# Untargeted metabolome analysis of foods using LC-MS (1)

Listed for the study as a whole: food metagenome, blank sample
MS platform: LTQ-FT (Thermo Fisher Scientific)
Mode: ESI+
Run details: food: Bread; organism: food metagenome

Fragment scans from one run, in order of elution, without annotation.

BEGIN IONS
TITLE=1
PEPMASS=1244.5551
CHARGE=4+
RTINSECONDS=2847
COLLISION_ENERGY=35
1155.0933 4
1162.1466 4
1182.3300 5
1211.0620 7
1211.8383 6
1224.5536 5
1227.1262 9
1231.2382 8
1443.4369 6
1506.2875 5
1512.4716 5
1527.9335 4
1533.6282 4
1539.3628 4
1539.9808 12
1545.0728 9
1561.4056 4
1564.7006 4
1570.6851 9
1573.6729 5
1576.8696 20
1577.5530 4
1582.9222 100
1926.6027 4
1927.4554 5
1946.9290 5
1985.5320 9
1993.8431 4
END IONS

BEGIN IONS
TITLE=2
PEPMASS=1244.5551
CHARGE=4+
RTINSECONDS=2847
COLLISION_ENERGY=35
1180.9480 4
1187.0198 9
1211.4489 6
1215.6997 4
1227.1260 14
1229.1056 5
1231.7719 13
1443.5797 10
1501.6927 9
1506.1780 5
1534.4037 9
1540.3473 14
1545.2228 8
1565.2567 4
1568.0706 5
1570.5050 5
1571.3698 13
1576.9994 17
1577.6847 6
1578.9026 4
1582.3805 9
1583.1285 100
1941.8977 5
1950.5743 12
1970.4801 14
1975.4299 11
1981.8777 18
1985.6135 18
END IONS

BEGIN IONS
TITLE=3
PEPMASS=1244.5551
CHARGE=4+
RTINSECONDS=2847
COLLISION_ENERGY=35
1155.1404 10
1187.2523 10
1195.3003 10
1203.3889 10
1215.3711 10
1216.0461 11
1231.4006 21
1443.3969 15
1539.7877 12
1570.5948 18
1576.7223 26
1582.7108 100
1888.3064 25
1911.4374 12
1935.0109 11
1940.1979 11
1947.5858 26
1959.6163 77
1972.9211 14
1980.3334 16
1981.1198 31
1985.2294 17
1986.9784 17
1992.5720 26
1993.3733 69
1994.1473 23
1995.0870 15
1999.0333 33
END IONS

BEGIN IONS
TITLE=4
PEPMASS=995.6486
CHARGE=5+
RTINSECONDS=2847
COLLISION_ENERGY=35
1874.3997 9
1897.4452 19
1907.2443 2
1938.2615 6
1947.7933 18
1953.2606 25
1954.0951 7
1963.4291 11
1969.4750 2
1972.2365 2
1977.3541 4
1981.1184 10
1982.7941 3
1985.2562 4
1990.4669 5
1991.2194 21
1992.9330 100
1993.6920 8
1995.1550 12
1996.3466 13
1997.6488 6
1998.3307 2
END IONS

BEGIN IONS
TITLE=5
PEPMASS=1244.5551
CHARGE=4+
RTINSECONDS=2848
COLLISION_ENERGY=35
1178.9347 5
1182.3674 4
1186.6641 5
1187.6068 7
1191.7739 4
1202.0382 4
1207.2424 6
1211.8721 12
1219.9834 4
1227.2980 13
1228.8179 8
1231.5380 15
1444.1190 9
1501.4008 4
1511.8969 6
1512.7500 4
1528.2479 4
1534.9093 5
1540.0958 14
1545.2705 4
1571.1761 14
1571.8983 5
1577.1381 21
1578.0367 5
1582.6207 15
1583.3790 100
1980.0829 4
1988.6674 4
END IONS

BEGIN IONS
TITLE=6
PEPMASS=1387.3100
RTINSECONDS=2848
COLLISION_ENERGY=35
691.7941 34
940.5541 14
964.4059 16
1119.4536 81
1131.0991 50
1147.2050 19
1223.6604 51
1369.3052 8
1370.7384 100
END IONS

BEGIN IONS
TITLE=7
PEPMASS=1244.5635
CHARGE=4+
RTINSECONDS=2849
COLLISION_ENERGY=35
990.5874 6
1181.9200 5
1187.5186 6
1206.7913 5
1211.3245 7
1226.9404 17
1231.4631 15
1329.2507 5
1472.5212 5
1507.0186 11
1511.8071 11
1539.5631 23
1576.5721 11
1577.3276 7
1582.6666 47
1901.5504 11
1949.2281 8
1955.5922 6
1959.8348 26
1967.7805 100
1969.0770 7
1971.6412 7
1973.7560 12
1977.2543 41
1982.8976 23
1985.2709 10
1987.8817 7
1998.7235 55
END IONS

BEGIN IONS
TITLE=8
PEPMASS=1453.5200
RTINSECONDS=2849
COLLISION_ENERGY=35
795.7555 100
893.2675 12
1122.5665 36
1290.9120 14
1363.1995 8
1424.4694 13
END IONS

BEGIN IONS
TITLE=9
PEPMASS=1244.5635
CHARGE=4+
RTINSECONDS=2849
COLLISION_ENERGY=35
1150.9912 5
1178.0144 5
1187.3583 7
1192.7661 5
1202.6040 4
1203.5392 7
1207.1628 4
1211.3320 7
1212.0713 6
1219.5391 4
1226.9387 8
1229.0336 5
1231.4355 15
1323.5591 5
1443.6432 10
1501.5540 7
1539.8298 14
1545.4586 5
1571.0841 14
1573.6754 4
1576.9269 21
1577.6682 10
1582.4254 7
1583.1097 100
1931.7648 4
1939.9535 5
1946.0758 7
1980.9816 5
END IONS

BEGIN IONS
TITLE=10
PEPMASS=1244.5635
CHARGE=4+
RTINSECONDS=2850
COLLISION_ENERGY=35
1182.5483 7
1187.2527 5
1193.1875 7
1207.6074 6
1211.8881 9
1227.1714 8
1228.9683 6
1231.5431 15
1323.9419 5
1443.8092 9
1502.1310 5
1512.3605 5
1533.8802 5
1539.4872 5
1540.2719 12
1541.0015 5
1570.6525 6
1571.5558 13
1576.9442 19
1577.6813 16
1582.7540 15
1583.3818 100
1956.5520 6
1964.5658 19
1973.1863 8
1975.5851 8
1984.6604 13
1999.1171 35
END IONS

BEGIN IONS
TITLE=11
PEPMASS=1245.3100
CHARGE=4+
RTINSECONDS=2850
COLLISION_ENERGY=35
1182.5356 4
1187.4238 5
1202.3430 5
1207.3158 6
1211.2949 6
1212.2670 5
1224.5701 6
1227.2135 6
1228.7832 6
1231.3136 15
1443.3297 4
1501.6901 6
1511.9738 7
1534.5533 5
1539.7532 10
1540.5476 12
1545.0521 5
1570.7460 10
1571.5709 6
1576.6830 11
1577.4277 16
1583.0280 100
1873.0289 5
1941.8173 33
1944.5099 4
1978.4052 7
1986.5775 6
1995.8868 7
END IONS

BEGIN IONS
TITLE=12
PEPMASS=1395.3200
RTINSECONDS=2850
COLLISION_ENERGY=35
633.1702 80
955.9296 11
973.9216 19
1027.6140 54
1117.6027 18
1319.8984 100
END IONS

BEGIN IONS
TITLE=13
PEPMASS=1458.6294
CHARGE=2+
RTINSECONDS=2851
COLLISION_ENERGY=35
1639.6327 3
1717.9491 4
1777.2506 2
1821.1552 8
1836.4047 2
1865.2996 2
1879.3762 3
1890.6902 3
1897.4996 7
1910.6228 8
1928.4598 9
1929.2429 4
1938.2870 22
1945.7850 12
1947.5587 100
1949.8287 3
1951.9730 30
1956.9086 4
1962.4055 12
1974.0917 3
1975.4188 7
1976.6813 23
1977.6439 13
1983.0096 3
1986.6077 13
1990.5320 5
1995.1288 7
END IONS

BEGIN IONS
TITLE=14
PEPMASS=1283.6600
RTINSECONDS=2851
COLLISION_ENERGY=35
451.4921 8
548.4801 22
587.7215 8
758.0659 16
776.7305 8
780.1500 10
786.4857 11
823.6839 17
824.4908 17
830.5693 54
843.5775 7
849.2286 24
858.5251 32
895.3770 11
906.0527 11
952.4514 37
953.9668 40
1039.5145 29
1154.7543 30
1210.9813 7
1239.6881 20
1240.2996 15
1247.1395 100
1247.8660 14
1255.7263 78
1260.6462 82
1262.1619 30
1265.7540 96
END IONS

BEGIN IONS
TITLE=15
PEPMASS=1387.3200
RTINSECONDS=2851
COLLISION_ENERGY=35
456.1221 12
1094.2944 8
1288.2815 100
1309.3624 26
END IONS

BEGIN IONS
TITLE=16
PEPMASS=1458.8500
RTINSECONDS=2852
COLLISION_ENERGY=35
619.0630 48
1015.7711 30
1081.4500 79
1336.7273 100
1429.7040 37
END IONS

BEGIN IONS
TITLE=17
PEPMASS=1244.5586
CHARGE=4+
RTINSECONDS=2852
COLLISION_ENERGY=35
1203.7643 3
1207.4110 3
1224.3365 2
1226.9915 2
1231.3508 3
1443.4423 4
1501.9072 2
1539.8319 3
1576.3267 7
1582.7430 19
1913.5929 2
1928.4598 4
1958.9222 21
1962.1415 3
1969.8362 3
1973.6686 3
1975.2943 2
1979.9271 10
1981.0759 3
1988.0919 23
1994.6722 30
1997.6012 8
1999.8840 100
END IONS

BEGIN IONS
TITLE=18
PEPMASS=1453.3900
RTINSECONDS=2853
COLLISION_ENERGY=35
889.6145 100
953.2288 23
979.5590 11
1193.2977 19
END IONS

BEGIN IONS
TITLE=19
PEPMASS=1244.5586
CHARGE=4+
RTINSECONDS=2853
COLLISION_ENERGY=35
1203.3162 13
1231.2780 7
1404.9038 7
1497.1481 12
1539.3961 9
1576.5370 11
1577.3971 10
1582.6097 12
1848.8512 22
1887.0818 37
1923.3868 14
1929.6696 18
1930.3137 20
1934.4348 27
1940.2804 13
1946.8162 100
1949.4786 9
1959.9030 13
1961.6594 17
1971.6605 8
1976.2491 9
1977.4280 7
1979.2097 14
1983.8636 8
1989.5953 18
1991.6042 7
1992.9838 21
1998.9430 7
END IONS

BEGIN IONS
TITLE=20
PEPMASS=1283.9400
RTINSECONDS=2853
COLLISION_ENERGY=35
441.4196 13
478.4825 28
559.4897 11
599.4900 28
638.9734 13
655.8401 19
683.1422 17
704.4523 14
711.0173 28
824.5430 9
843.7264 42
858.5992 21
903.4905 26
947.8152 14
986.5352 20
1000.5482 36
1039.5272 29
1065.4919 12
1127.8522 23
1183.7100 15
1218.4731 64
1221.8323 32
1230.0739 51
1239.8552 22
1247.8325 29
1255.8782 27
1265.8340 100
1266.7974 34
END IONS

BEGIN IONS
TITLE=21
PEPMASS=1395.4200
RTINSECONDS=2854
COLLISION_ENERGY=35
514.8126 39
581.5322 37
809.4657 37
868.7717 52
877.6285 39
1021.6974 77
1075.9686 40
1100.6794 21
1192.6293 32
1208.8262 18
1221.0737 32
1248.7482 100
1251.4875 42
1361.0038 73
1377.4756 66
END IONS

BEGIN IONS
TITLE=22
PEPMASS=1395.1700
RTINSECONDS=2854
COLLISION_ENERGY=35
519.1517 62
548.0181 12
575.5854 24
1061.9919 30
1072.4404 30
1322.4260 100
1351.1112 46
1352.1508 14
END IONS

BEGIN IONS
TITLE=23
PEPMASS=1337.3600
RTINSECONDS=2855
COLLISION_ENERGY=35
827.9030 32
855.4102 100
1050.4781 62
1262.9425 43
1302.5480 75
END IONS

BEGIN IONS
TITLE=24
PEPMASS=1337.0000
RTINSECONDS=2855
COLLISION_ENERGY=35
383.1382 20
575.2599 13
856.8514 12
937.8171 12
1014.4224 62
1029.4879 12
1046.2461 42
1058.8173 100
1080.4014 49
1095.5110 32
1116.0126 18
1135.7120 60
1281.4585 16
1318.6982 34
1320.2610 35
END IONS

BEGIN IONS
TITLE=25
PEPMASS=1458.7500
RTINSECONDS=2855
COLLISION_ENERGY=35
414.3111 10
700.2843 34
879.2482 35
977.0153 49
1036.7167 63
1124.7439 10
1254.6333 31
1311.8815 56
1380.8750 55
1413.1824 78
1436.0787 39
1437.4667 41
1441.6448 100
END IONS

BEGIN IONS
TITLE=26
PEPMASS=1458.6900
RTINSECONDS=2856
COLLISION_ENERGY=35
1194.6951 11
1415.7311 100
END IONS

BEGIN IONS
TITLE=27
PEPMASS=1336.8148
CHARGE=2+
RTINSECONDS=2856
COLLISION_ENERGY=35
1776.6073 4
1839.5217 6
1844.7506 13
1856.8099 6
1866.8235 91
1868.3448 9
1901.7350 5
1917.8807 10
1918.9203 12
1921.9413 8
1937.1887 11
1939.3365 4
1940.6715 7
1943.9402 7
1944.7360 4
1952.0217 18
1961.7717 4
1962.4781 6
1964.3456 32
1969.8352 8
1975.3895 17
1976.0642 13
1977.4540 67
1978.3656 13
1981.2992 100
1983.9979 4
1985.9589 7
1993.9984 8
END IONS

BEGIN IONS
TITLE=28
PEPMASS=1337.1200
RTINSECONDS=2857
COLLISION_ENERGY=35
583.0862 16
704.9625 48
750.6449 100
893.0177 68
1017.3289 73
1100.5657 44
1292.8562 51
END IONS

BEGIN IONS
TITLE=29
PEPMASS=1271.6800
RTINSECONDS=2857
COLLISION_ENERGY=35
528.1760 9
586.2615 11
600.9265 40
984.6415 77
988.7826 33
1012.3281 100
1017.6764 26
1068.8949 50
1089.0605 76
1107.6873 14
1111.2798 36
1164.1564 35
1207.3496 45
1254.8280 10
END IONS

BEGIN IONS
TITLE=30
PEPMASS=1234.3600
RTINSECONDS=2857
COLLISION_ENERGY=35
371.2163 8
535.2283 7
630.3442 9
649.5551 20
783.2841 20
812.5088 45
926.1797 11
949.4070 13
953.6572 13
966.4668 5
978.5602 7
981.9270 7
995.4537 5
1069.5295 33
1102.9087 28
1105.9026 5
1123.4773 25
1185.1868 20
1209.7001 10
1215.5580 58
1216.5813 47
1217.3254 29
1218.3461 100
END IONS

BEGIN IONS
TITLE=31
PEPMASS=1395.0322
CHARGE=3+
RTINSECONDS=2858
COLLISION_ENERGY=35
1815.1667 5
1848.6974 6
1865.8992 15
1904.6359 9
1908.3196 2
1913.2816 2
1929.5168 62
1934.0533 2
1939.9735 2
1943.1705 15
1944.8098 29
1946.3870 5
1949.0402 6
1959.7948 6
1960.6486 3
1967.0012 100
1972.6359 3
1974.6296 4
1980.1149 4
1982.5837 17
1984.5374 5
1985.2654 14
1989.2748 9
1995.3044 8
END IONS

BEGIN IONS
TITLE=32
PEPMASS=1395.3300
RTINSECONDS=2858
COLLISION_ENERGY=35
877.5979 37
1018.4167 82
1040.7980 35
1065.5369 51
1183.8450 71
1249.5586 43
1303.5608 24
1311.8481 100
1348.1897 18
1353.2299 20
1353.9780 68
1359.4880 65
1376.5034 22
1383.0569 16
END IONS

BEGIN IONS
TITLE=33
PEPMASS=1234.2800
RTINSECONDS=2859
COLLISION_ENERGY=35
369.3206 16
482.2109 11
605.4554 8
647.3638 22
678.3693 18
751.4934 11
860.6951 43
868.6759 44
889.9546 40
896.4229 13
943.2017 11
948.8341 16
951.1492 22
951.8031 23
978.9907 20
1001.2633 27
1071.4524 26
1097.6113 11
1121.7520 23
1137.9421 17
1140.2051 70
1151.9835 19
1173.6740 33
1205.6525 50
1210.5281 27
1215.9674 18
1216.6609 100
1221.8925 36
END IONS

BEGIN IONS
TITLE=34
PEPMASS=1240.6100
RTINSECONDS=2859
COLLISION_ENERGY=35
667.4777 12
756.7957 44
832.9475 38
845.9442 16
856.6593 10
892.9347 11
904.5236 18
932.0242 19
938.8972 11
939.5161 15
994.4100 16
1007.4459 12
1051.0132 12
1055.8114 19
1086.5439 12
1087.7275 11
1147.8340 13
1167.3774 33
1195.8844 51
1203.5880 100
1207.5242 15
1211.7869 52
1219.1498 79
1222.1997 25
1223.7047 15
1224.6545 17
1226.8257 17
1228.4065 36
END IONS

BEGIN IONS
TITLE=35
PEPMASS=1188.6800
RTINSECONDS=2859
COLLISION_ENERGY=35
448.4360 30
496.2433 41
515.4188 15
568.1976 28
588.7762 23
592.4124 13
593.4429 44
600.2715 64
609.0277 15
611.6907 23
735.5929 17
885.4990 11
890.7499 22
920.9645 43
955.6559 73
1010.8138 25
1074.6956 50
1088.9177 25
1151.3352 100
1153.5573 45
1159.2383 45
1161.0133 85
END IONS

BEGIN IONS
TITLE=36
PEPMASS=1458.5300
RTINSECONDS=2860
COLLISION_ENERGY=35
729.5029 100
730.6414 60
934.4658 58
977.4340 52
981.7056 24
1089.2694 56
1120.0862 55
1309.6777 46
1378.1510 67
1440.0596 31
END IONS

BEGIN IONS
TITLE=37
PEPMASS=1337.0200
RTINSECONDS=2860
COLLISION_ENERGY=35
597.1598 33
1040.3448 100
1099.2776 92
1192.7916 49
1204.6797 57
1308.6343 26
END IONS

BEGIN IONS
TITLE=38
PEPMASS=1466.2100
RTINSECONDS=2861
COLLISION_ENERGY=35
543.8842 40
566.1743 72
928.9873 32
1018.9973 34
1025.3860 17
1151.7096 80
1429.6718 85
1447.9637 100
END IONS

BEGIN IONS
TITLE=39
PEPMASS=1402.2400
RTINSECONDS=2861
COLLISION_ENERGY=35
542.1649 100
761.2144 37
1063.0070 12
1176.7428 22
1198.6426 10
1279.8179 14
1375.8414 16
1383.9557 17
1384.8418 40
1399.6034 31
END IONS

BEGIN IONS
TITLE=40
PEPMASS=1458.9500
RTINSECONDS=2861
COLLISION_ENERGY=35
413.4724 40
495.9614 94
724.8478 27
1017.6030 34
1092.4153 50
1121.4153 16
1352.7400 100
1372.1995 33
1423.4762 23
1442.1653 12
END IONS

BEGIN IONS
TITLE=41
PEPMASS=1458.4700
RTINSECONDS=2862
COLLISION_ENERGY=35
919.9811 83
930.1205 32
981.5062 100
END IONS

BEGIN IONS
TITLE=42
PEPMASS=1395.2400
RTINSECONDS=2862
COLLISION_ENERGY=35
409.2634 13
550.2151 10
551.2340 24
838.9451 7
946.7380 41
1202.8292 46
1230.8672 16
1266.0486 100
1376.7611 80
1378.6398 13
END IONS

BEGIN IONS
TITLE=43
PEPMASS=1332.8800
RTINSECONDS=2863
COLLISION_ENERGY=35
631.5527 65
717.5602 91
960.6876 40
962.7396 89
1065.2080 67
1078.0339 82
1122.6096 63
1250.6458 100
1256.3899 59
1296.7910 63
1314.2852 74
1315.9844 64
END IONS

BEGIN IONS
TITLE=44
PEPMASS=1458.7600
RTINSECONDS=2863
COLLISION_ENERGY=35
591.5400 34
648.3666 28
760.6511 33
1134.5347 100
1240.4229 13
1441.3073 49
END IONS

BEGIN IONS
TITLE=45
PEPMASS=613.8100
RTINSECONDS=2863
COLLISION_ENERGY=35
335.8586 8
389.0064 86
441.2912 29
472.3979 32
498.3286 22
506.3532 13
513.3113 29
542.1453 21
552.1443 18
570.1392 9
580.4205 12
585.2646 28
596.4633 100
600.5574 33
END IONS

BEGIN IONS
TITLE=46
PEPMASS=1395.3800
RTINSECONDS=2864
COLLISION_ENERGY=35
386.9292 21
446.9433 10
468.3242 11
608.3096 42
810.6091 14
898.4215 60
941.4469 15
946.5922 76
948.6991 100
1001.2206 36
1041.6780 34
1083.3337 32
1166.7421 9
1211.5575 9
1319.8633 27
1377.3140 14
END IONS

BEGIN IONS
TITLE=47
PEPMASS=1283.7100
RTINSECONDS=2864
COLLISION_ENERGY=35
458.3478 11
536.8547 14
580.5446 39
787.4313 9
805.5270 23
813.4696 19
814.5161 20
921.4812 23
1014.7782 6
1022.9536 100
1023.5779 28
1041.6368 16
1058.1180 32
1058.9192 10
1068.6301 11
1123.1064 49
1140.7267 32
1153.7484 28
1198.6884 48
1200.4265 10
1238.0767 53
1246.9917 9
1259.8741 15
1266.7336 47
END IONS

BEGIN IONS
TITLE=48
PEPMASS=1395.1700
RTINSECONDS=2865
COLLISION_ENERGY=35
444.7811 94
940.5253 10
958.6294 10
1025.3203 12
1182.6904 20
1280.6143 100
1358.7831 62
1377.7241 31
1380.6769 23
END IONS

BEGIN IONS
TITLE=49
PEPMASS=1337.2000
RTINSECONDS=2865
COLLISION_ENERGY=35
442.3698 11
1023.1929 29
1063.5581 41
1108.1501 18
1112.6663 41
1161.8944 22
1292.0256 25
1318.9458 40
1319.6224 100
END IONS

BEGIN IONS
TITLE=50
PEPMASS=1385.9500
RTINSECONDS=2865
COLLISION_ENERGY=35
503.3914 71
592.6024 8
925.3445 16
1050.8809 23
1142.6184 100
1147.6517 14
1225.3566 8
1273.0254 23
1299.4904 8
1302.6528 8
1340.6216 9
1357.7864 15
1368.3391 7
1369.1218 8
1373.9425 6
END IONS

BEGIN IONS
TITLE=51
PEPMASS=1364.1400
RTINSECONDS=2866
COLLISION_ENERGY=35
371.2365 14
485.7021 31
588.6122 6
641.6284 29
748.3289 24
807.8738 16
887.9188 15
1208.0990 16
1250.9736 8
1312.1082 7
1346.4927 100
END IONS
